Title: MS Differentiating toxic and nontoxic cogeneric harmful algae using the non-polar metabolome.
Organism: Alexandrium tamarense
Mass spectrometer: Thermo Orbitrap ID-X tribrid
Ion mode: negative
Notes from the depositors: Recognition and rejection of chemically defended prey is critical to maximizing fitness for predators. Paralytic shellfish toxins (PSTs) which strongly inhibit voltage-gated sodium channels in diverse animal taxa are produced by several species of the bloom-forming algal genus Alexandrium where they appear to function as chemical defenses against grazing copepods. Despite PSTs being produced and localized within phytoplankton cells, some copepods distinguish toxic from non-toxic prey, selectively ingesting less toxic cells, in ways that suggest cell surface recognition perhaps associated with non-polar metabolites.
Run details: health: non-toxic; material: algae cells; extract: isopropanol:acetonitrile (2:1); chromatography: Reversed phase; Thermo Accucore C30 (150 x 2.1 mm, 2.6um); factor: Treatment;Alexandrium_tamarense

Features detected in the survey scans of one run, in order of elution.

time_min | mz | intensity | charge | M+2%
3.43 | 1010.855 | 8.2e4 | 1 | -
3.43 | 1237.693 | 7.7e4 | - | -
3.43 | 156.981 | 7.7e4 | - | -
3.43 | 254.987 | 7.4e4 | - | -
3.44 | 602.445 | 2.3e5 | - | -
3.44 | 507.479 | 1.9e5 | 1 | -
3.44 | 672.488 | 1.7e5 | 1 | -
3.44 | 373.010 | 1.4e5 | - | -
3.44 | 293.176 | 1.2e5 | - | -
3.44 | 680.430 | 1.0e5 | - | -
3.44 | 1015.530 | 9.2e4 | - | -
3.44 | 399.009 | 7.3e4 | - | -
3.45 | 888.570 | 1.1e5 | - | -
3.45 | 869.542 | 9.5e4 | - | -
3.45 | 1079.287 | 9.2e4 | - | -
3.45 | 172.830 | 7.3e4 | - | -
3.45 | 1553.991 | 1.5e5 | 1 | 47
3.45 | 851.564 | 1.2e5 | 1 | -
3.45 | 804.564 | 1.0e5 | - | -
3.46 | 1539.060 | 1.2e5 | - | -
3.46 | 1580.007 | 1.1e5 | 1 | -
3.46 | 1632.004 | 1.1e5 | 1 | -
3.46 | 1615.030 | 7.4e4 | - | -
3.47 | 1001.550 | 8.5e4 | - | -
3.47 | 863.451 | 7.3e4 | - | -
3.48 | 173.436 | 2.4e5 | - | -
3.48 | 805.503 | 1.4e5 | - | -
3.48 | 807.538 | 9.7e4 | - | -
3.48 | 1016.532 | 9.5e4 | - | -
3.48 | 418.996 | 7.8e4 | - | -
3.49 | 1147.689 | 2.4e5 | - | -
3.49 | 1602.058 | 1.5e5 | 1 | 65
3.49 | 713.485 | 1.2e5 | - | -
3.49 | 724.573 | 1.1e5 | - | -
3.49 | 760.481 | 1.1e5 | - | -
3.49 | 191.498 | 9.2e4 | - | -
3.50 | 811.464 | 2.6e5 | - | -
3.50 | 975.533 | 2.3e5 | - | -
3.50 | 759.491 | 2.1e5 | - | -
3.50 | 793.475 | 1.9e5 | - | -
